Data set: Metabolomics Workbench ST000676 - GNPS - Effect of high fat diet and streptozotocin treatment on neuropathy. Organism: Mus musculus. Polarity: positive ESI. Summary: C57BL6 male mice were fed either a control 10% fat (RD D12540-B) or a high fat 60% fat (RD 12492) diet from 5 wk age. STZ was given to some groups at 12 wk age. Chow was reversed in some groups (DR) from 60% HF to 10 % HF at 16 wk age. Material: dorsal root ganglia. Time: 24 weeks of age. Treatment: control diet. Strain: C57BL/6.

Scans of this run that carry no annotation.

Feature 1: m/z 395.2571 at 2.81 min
strong (>30%): 395.256
medium (5-30%): 149.058 321.211 378.271
weak (<5%): 59.065 135.076 195.115 297.156 377.127 377.328

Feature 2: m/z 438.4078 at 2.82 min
strong (>30%): 438.405
medium (5-30%): 59.063 88.113 239.146 256.293 378.128 379.280 380.360 420.313 421.359

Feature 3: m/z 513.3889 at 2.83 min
strong (>30%): 504.875 513.387
medium (5-30%): 133.085 240.230 392.740 453.194 453.219 495.389
weak (<5%): 453.299 504.917

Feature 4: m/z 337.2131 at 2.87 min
strong (>30%): 59.062 337.214
medium (5-30%): 279.089
weak (<5%): 59.087 279.103

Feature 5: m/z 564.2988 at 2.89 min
strong (>30%): 443.227 504.277 564.299
medium (5-30%): 236.005 256.296 461.233
weak (<5%): 161.963 173.085 257.301 444.210

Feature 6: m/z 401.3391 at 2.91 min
strong (>30%): 312.298
medium (5-30%): 311.294
weak (<5%): 59.063 88.114 341.096 366.348 383.346

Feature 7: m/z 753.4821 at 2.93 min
strong (>30%): 744.969 753.482
medium (5-30%): 745.471
weak (<5%): 133.083 256.299 291.228 681.912 691.200 736.456 745.446

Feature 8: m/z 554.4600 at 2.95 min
strong (>30%): 371.102 537.439 554.464
medium (5-30%): 223.062 256.300 266.996 281.054 355.068
weak (<5%): 207.034 537.149

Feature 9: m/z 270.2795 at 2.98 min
strong (>30%): 270.281
medium (5-30%): 95.087 175.150 193.159 211.167 228.198
weak (<5%): 67.057 83.088 109.099 253.191

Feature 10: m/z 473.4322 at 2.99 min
strong (>30%): 88.114 473.428
weak (<5%): 59.061 88.075 256.305 361.187 417.244

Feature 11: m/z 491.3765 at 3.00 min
strong (>30%): 474.314 482.857 491.375
medium (5-30%): 89.061 177.113 362.201 362.237 418.254 456.357 474.415

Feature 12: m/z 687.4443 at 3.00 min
strong (>30%): 678.927 687.445
medium (5-30%): 221.173 250.176 251.185 408.297 409.314
weak (<5%): 149.023 256.301 408.317

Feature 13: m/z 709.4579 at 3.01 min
strong (>30%): 700.939 709.457
medium (5-30%): 256.299 637.882 700.988 701.437
weak (<5%): 191.141 247.210 257.299 691.458

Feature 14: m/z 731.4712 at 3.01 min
strong (>30%): 722.954 731.470
medium (5-30%): 659.893
weak (<5%): 184.077 256.301 257.302 291.236 627.268 714.435 723.005

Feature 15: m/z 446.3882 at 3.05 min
strong (>30%): 446.382
medium (5-30%): 59.062
weak (<5%): 60.063 313.262 386.319 405.341 411.314 428.328 428.361 429.182

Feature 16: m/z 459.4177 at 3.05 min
strong (>30%): 74.099 256.297 301.144 442.314 459.424
medium (5-30%): 59.064 73.080 441.323 442.335
weak (<5%): 257.298

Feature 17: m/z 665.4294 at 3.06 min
strong (>30%): 656.913 665.439
medium (5-30%): 121.065 205.083 247.210 257.300 291.234 387.199 593.831
weak (<5%): 256.295

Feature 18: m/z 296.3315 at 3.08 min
strong (>30%): 149.023 296.331
medium (5-30%): 205.085 279.158
weak (<5%): 121.029

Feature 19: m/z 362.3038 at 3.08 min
strong (>30%): 327.290 345.299
medium (5-30%): 253.253 271.265
weak (<5%): 57.073 71.087 95.085

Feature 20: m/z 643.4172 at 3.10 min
strong (>30%): 634.905 643.418
medium (5-30%): 256.303 257.300 258.304 291.237 365.134
weak (<5%): 247.204 632.887 635.408

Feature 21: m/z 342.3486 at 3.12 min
strong (>30%): 301.141 324.363
medium (5-30%): 59.063 325.311
weak (<5%): 284.298

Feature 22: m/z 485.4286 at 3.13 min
strong (>30%): 324.231 367.286 425.229 444.270 449.280
medium (5-30%): 207.113 351.199 427.395 450.410 467.378

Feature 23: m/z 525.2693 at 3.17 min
strong (>30%): 465.247 525.275
medium (5-30%): 213.005 256.298 367.273 391.213 405.220 405.240 508.451
weak (<5%): 321.182

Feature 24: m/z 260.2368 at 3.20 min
strong (>30%): 98.975 260.236
medium (5-30%): 140.002 147.104 158.997 159.032
weak (<5%): 119.072 200.024 200.062 219.056

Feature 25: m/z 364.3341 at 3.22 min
strong (>30%): 149.023 329.294 347.305
medium (5-30%): 57.073 150.025 248.136 254.256 255.257 323.225 327.292

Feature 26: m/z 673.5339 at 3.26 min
strong (>30%): 329.242 673.532
medium (5-30%): 367.278
weak (<5%): 282.313 389.264 613.502 638.481

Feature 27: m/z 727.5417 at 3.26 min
strong (>30%): 667.516
medium (5-30%): 309.210 342.372 383.250 443.269 727.542
weak (<5%): 323.227 607.496

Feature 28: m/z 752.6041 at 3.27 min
strong (>30%): 408.308
medium (5-30%): 221.173 250.177 266.170 294.171 362.303 391.284 468.231 690.509 692.500

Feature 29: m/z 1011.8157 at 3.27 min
strong (>30%): 667.514 1011.812
medium (5-30%): 309.210 727.555
weak (<5%): 635.492 653.503 727.521 951.727 951.769

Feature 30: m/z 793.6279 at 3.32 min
strong (>30%): 221.175 250.178 408.308 793.627
medium (5-30%): 220.167 266.173 362.302
weak (<5%): 222.182 294.167 391.284

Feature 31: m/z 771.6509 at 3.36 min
strong (>30%): 771.642
medium (5-30%): 228.195 270.318 271.314 363.255 364.256 381.347 392.290 413.260 711.481

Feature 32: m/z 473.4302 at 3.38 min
strong (>30%): 88.114 413.263 473.425
medium (5-30%): 59.064 361.187 386.257 413.300 414.284 415.261 455.447

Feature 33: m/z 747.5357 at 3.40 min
strong (>30%): 747.538
medium (5-30%): 356.386 413.273 414.276
weak (<5%): 133.089 357.383 606.550 687.254 687.399 687.421

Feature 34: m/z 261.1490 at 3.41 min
strong (>30%): 98.976 99.981 139.999 141.008 159.033 160.036 201.024
medium (5-30%): 181.089 243.129 261.151

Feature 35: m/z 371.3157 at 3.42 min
strong (>30%): 88.115 101.063 129.055 270.316 371.310
medium (5-30%): 59.065 111.047 241.180 353.311 354.339

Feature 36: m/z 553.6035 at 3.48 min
strong (>30%): 270.315
medium (5-30%): 495.487 553.599

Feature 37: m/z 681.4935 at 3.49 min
strong (>30%): 681.497
medium (5-30%): 608.402 664.454 664.482 672.986
weak (<5%): 177.113 270.306 397.301 496.261 552.316

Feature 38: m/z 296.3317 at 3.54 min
strong (>30%): 149.023 296.331
medium (5-30%): 205.085 279.158
weak (<5%): 121.028

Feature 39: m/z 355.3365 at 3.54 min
strong (>30%): 337.320
medium (5-30%): 59.061 85.038 152.138 307.311 310.298 321.332 337.354 337.376 338.333

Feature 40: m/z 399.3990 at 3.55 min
strong (>30%): 102.128 298.311
medium (5-30%): 175.016 338.971 399.394
weak (<5%): 88.112 300.324 317.117 326.341 381.321

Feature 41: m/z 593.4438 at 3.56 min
strong (>30%): 296.331 593.443
medium (5-30%): 133.085 284.295 298.311 310.313 584.926
weak (<5%): 177.111 284.330 450.278

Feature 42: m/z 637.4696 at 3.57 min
strong (>30%): 340.359 637.467
medium (5-30%): 298.308 340.391 628.960
weak (<5%): 133.084 177.111 327.080 340.318 635.415

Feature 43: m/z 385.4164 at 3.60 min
strong (>30%): 88.113 385.414
medium (5-30%): 298.310

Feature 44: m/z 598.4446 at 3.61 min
strong (>30%): 301.141
medium (5-30%): 298.310 299.313 300.318 301.321 320.295 598.441

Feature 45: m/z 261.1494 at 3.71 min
strong (>30%): 98.975 99.984 107.048 135.080 140.000 159.998 163.112
medium (5-30%): 159.038 160.035 201.024

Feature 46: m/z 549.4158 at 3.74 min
strong (>30%): 270.318 271.320 489.254 549.411
medium (5-30%): 133.087 177.109 204.985 317.107 335.122 540.906

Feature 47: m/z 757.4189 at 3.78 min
strong (>30%): 479.268 757.416
weak (<5%): 298.344 301.141 713.308

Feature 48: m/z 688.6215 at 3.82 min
strong (>30%): 298.313 298.347 688.618
medium (5-30%): 149.022 391.280 392.286 393.289
weak (<5%): 279.159 297.345 671.500

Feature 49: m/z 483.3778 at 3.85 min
strong (>30%): 474.862 483.376
medium (5-30%): 133.085 177.109 340.213
weak (<5%): 88.113 89.062 442.343 459.286 465.465

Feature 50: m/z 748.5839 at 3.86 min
strong (>30%): 413.268 748.587
medium (5-30%): 358.309

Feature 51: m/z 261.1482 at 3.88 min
strong (>30%): 98.975 140.000 158.994 159.035 160.038
medium (5-30%): 59.061 99.976 141.011 159.991 160.004

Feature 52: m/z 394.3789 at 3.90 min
strong (>30%): 59.063 150.027 377.261 394.379
medium (5-30%): 149.024 151.030 152.034
weak (<5%): 169.044 170.044 195.126

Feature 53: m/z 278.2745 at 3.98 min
strong (>30%): 149.023
medium (5-30%): 98.976 158.012 205.086 261.238
weak (<5%): 93.038 121.028 218.064 243.124

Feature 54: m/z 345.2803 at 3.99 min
strong (>30%): 328.081 345.281
medium (5-30%): 107.048 135.080 155.034 252.005 285.168 328.018 328.200 328.328

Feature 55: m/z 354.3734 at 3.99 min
strong (>30%): 320.304 337.329
medium (5-30%): 57.074 186.220 282.312 302.293 319.298 326.338 336.329 336.361

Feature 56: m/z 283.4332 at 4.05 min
strong (>30%): 57.074 114.964 152.029 227.085
medium (5-30%): 71.089 96.953 116.073 150.035 171.024 264.951

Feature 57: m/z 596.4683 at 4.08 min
strong (>30%): 284.332
medium (5-30%): 285.334 596.462

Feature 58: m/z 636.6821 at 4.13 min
strong (>30%): 284.332 636.673
medium (5-30%): 285.335 352.360 353.362
weak (<5%): 301.143 338.346 339.349

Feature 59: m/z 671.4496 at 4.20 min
strong (>30%): 393.298
medium (5-30%): 284.332 301.142 671.442
weak (<5%): 285.335 552.431

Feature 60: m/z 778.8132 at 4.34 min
strong (>30%): 495.488
medium (5-30%): 477.478 778.812
weak (<5%): 284.332

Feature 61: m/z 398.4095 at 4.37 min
strong (>30%): 59.062 340.358 398.412
medium (5-30%): 254.280 339.346 342.335 380.379 380.399 381.358 381.380

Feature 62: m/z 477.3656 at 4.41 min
strong (>30%): 477.370
medium (5-30%): 59.063 436.308
weak (<5%): 133.085 157.094 177.063 376.296 459.402 460.281 460.365

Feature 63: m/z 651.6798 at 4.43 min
strong (>30%): 284.330 312.327 313.329 314.340 339.345 340.351
medium (5-30%): 322.318 338.343
weak (<5%): 304.310 368.383

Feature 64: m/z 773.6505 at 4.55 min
strong (>30%): 436.310 495.300 773.640
medium (5-30%): 376.289
weak (<5%): 184.074 301.142

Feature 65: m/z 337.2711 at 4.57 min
strong (>30%): 59.063
medium (5-30%): 84.084 303.302 321.301 337.269
weak (<5%): 55.064 81.070 133.102 279.090 320.290

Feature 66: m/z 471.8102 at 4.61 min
strong (>30%): 361.195 370.356
medium (5-30%): 132.143 146.151

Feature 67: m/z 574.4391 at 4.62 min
strong (>30%): 102.129 574.438
medium (5-30%): 361.194 417.254 473.319
weak (<5%): 101.108 149.023 205.083 279.159 305.129

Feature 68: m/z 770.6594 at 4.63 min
strong (>30%): 770.649
medium (5-30%): 298.311 298.345 361.194 417.256 473.318
weak (<5%): 296.331 297.335 474.325 475.331

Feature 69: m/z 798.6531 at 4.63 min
strong (>30%): 326.342 798.652
medium (5-30%): 361.193 417.255 473.317

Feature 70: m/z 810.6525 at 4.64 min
strong (>30%): 473.318 810.658
medium (5-30%): 338.377 361.193 417.255

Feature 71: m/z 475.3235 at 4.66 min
strong (>30%): 362.195 363.198 419.262 475.324
medium (5-30%): 250.073 306.133 307.135 418.260
weak (<5%): 251.075 361.189

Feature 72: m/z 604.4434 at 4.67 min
strong (>30%): 132.138 326.341 604.448
medium (5-30%): 326.288
weak (<5%): 86.099 132.110 149.025 279.153 544.319 569.385

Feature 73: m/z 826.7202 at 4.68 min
strong (>30%): 354.409 826.712
medium (5-30%): 391.286 419.318 489.308
weak (<5%): 433.261 473.326

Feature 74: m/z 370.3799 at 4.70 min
strong (>30%): 59.063 312.326 370.379
medium (5-30%): 282.317 352.392 353.344
weak (<5%): 268.302 310.303 325.332 352.361

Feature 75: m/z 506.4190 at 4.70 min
strong (>30%): 377.190 433.250 489.311
medium (5-30%): 88.112 265.063 321.126 506.421
weak (<5%): 378.381

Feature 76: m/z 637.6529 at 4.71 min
strong (>30%): 326.342
medium (5-30%): 299.311 300.324 312.324 326.285 602.471 620.487
weak (<5%): 270.320 284.325 325.316

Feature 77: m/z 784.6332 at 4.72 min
strong (>30%): 417.258 473.319 784.632
medium (5-30%): 361.193 489.315 506.345
weak (<5%): 184.077 305.127 312.371 393.299

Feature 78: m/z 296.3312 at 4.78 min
strong (>30%): 149.024 296.332
medium (5-30%): 205.085 279.160
weak (<5%): 121.028

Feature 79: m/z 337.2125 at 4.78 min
strong (>30%): 59.063 337.213
medium (5-30%): 57.073 81.072 95.087 109.103 267.269 279.102 319.342
weak (<5%): 123.117

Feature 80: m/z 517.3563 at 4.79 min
strong (>30%): 517.355
medium (5-30%): 59.064
weak (<5%): 88.125 127.096 280.191

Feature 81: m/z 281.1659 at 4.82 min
strong (>30%): 149.022 150.026 151.028
medium (5-30%): 121.028 206.090 207.092 281.165
weak (<5%): 122.033 123.033 205.087

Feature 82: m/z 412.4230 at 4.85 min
strong (>30%): 354.371 412.423
medium (5-30%): 59.063 264.267 284.294 324.320 394.372 395.396
weak (<5%): 298.313 395.379

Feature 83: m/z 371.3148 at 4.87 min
strong (>30%): 59.062 129.055 326.341
medium (5-30%): 101.056 111.044 259.193 271.203 353.241 353.259 354.338

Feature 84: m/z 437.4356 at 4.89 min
strong (>30%): 377.126 420.322 437.434
medium (5-30%): 88.115 149.024 150.024 261.047 377.221 396.275 420.402

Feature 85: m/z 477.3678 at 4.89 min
strong (>30%): 477.368
medium (5-30%): 59.063
weak (<5%): 165.130 419.391 436.309 460.262 460.293

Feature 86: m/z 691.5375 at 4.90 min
strong (>30%): 301.141 413.266 691.535
medium (5-30%): 184.074
weak (<5%): 300.331 301.331

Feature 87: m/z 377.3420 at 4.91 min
strong (>30%): 377.339
medium (5-30%): 217.057 256.964
weak (<5%): 98.976 149.020 214.952 261.039 316.980 317.034 342.318

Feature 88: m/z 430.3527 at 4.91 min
strong (>30%): 295.300 354.340 430.357
medium (5-30%): 85.064 263.273 300.335 389.346 413.368
weak (<5%): 294.315 366.374

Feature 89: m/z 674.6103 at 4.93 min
strong (>30%): 284.331 674.604
weak (<5%): 657.537

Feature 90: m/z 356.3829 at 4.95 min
strong (>30%): 356.387
medium (5-30%): 59.063 310.347 338.379 339.343
weak (<5%): 280.302 298.306 300.286 321.316 322.315

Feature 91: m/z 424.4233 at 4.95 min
strong (>30%): 99.046 282.314 298.311 326.339 366.370 406.403 407.339 407.393
medium (5-30%): 308.333 326.361

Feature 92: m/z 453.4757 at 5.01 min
strong (>30%): 453.475
medium (5-30%): 88.114 211.149 366.370 394.335 435.299 436.410
weak (<5%): 59.064 300.332 393.252

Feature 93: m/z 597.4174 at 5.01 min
strong (>30%): 298.310 300.324 597.414
medium (5-30%): 59.065 111.091 562.483 580.486
weak (<5%): 510.488 537.180 595.467

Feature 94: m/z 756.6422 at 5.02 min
strong (>30%): 270.317 366.411 756.646
medium (5-30%): 324.361 366.372
weak (<5%): 284.323 338.392 573.446 721.568 739.484

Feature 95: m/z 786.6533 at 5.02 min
strong (>30%): 487.333 786.651
medium (5-30%): 300.327 375.208 431.270
weak (<5%): 184.074 461.265 601.508 601.537 706.584

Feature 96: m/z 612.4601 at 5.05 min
strong (>30%): 300.327
medium (5-30%): 487.046 487.070 595.413 595.447
weak (<5%): 88.110 281.052 301.336 338.350 554.548

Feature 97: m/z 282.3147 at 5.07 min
strong (>30%): 150.027 151.030 152.031 282.317
medium (5-30%): 149.024 180.981 208.093 223.103 239.163 265.133

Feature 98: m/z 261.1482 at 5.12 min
strong (>30%): 98.977 140.003 158.997 159.034 226.191
medium (5-30%): 81.036 99.976 160.000 201.011 201.055

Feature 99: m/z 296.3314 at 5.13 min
strong (>30%): 149.024 296.332
medium (5-30%): 205.085 279.160
weak (<5%): 121.029

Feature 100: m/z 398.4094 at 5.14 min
strong (>30%): 59.063 340.358 380.394 380.427 381.372
medium (5-30%): 324.358 338.339 342.328 342.378 366.375

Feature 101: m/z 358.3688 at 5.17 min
strong (>30%): 340.383
medium (5-30%): 254.282 256.299 256.966 272.294 338.381 341.095 341.356

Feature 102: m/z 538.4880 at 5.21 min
strong (>30%): 538.494
medium (5-30%): 480.270 480.445 480.484
weak (<5%): 480.408 480.469 520.456 520.511 521.115 521.404

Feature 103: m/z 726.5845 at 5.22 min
strong (>30%): 546.517 667.487 708.584 726.581
medium (5-30%): 184.071 262.254 312.320 528.524 564.533 597.485

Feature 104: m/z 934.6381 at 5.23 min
strong (>30%): 934.641
medium (5-30%): 471.239 527.303 581.237 637.300 693.363 731.412 749.423 805.490
weak (<5%): 415.176

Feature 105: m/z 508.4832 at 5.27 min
strong (>30%): 508.484
medium (5-30%): 59.063
weak (<5%): 118.118 282.318 450.380 450.418 473.439 490.460 490.503 506.891

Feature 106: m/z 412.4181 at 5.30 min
strong (>30%): 412.422
medium (5-30%): 230.245 282.313 338.343 356.351 394.435 395.386
weak (<5%): 340.393 352.399 395.409

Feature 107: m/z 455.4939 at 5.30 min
strong (>30%): 368.389 414.270 455.495
medium (5-30%): 88.114 284.298
weak (<5%): 367.204 396.350 413.260 413.275 437.464

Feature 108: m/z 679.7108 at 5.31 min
strong (>30%): 340.358 679.712
medium (5-30%): 184.073 312.363 368.388

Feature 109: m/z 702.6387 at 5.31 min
strong (>30%): 184.073 312.363
medium (5-30%): 185.076

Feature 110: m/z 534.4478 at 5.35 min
strong (>30%): 88.114 256.304 363.175 414.281 419.233 439.135 475.303 517.341
medium (5-30%): 312.358 397.050

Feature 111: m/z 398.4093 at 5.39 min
strong (>30%): 59.063 282.316 340.363 356.354 380.353 380.425
medium (5-30%): 310.317 312.368 363.357 380.390

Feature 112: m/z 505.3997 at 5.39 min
strong (>30%): 505.397
medium (5-30%): 59.065 313.359 418.319 464.327 464.340 487.465
weak (<5%): 135.075 140.138 150.019

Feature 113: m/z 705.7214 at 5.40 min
strong (>30%): 184.073 340.357 366.372 705.724
medium (5-30%): 185.077 312.359 313.366 314.368 349.348
weak (<5%): 331.337

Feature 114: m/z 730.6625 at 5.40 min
strong (>30%): 312.363 340.394 730.664
medium (5-30%): 284.335 391.281 492.472 601.505 654.555
weak (<5%): 338.377 340.357

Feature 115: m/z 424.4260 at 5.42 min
strong (>30%): 59.063 424.422
medium (5-30%): 322.315 407.380
weak (<5%): 312.362 354.373 364.389 389.378 406.406 407.398

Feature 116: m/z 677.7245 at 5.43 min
strong (>30%): 184.074 312.363
weak (<5%): 312.328 473.274

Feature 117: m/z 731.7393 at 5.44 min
strong (>30%): 184.075 312.364 313.363 366.372 655.527 731.734
medium (5-30%): 340.393 341.400 420.379 673.552

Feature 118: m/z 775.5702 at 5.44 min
strong (>30%): 775.573
medium (5-30%): 184.074 312.364
weak (<5%): 313.369 371.108 575.500 590.514 715.456 717.581 717.597
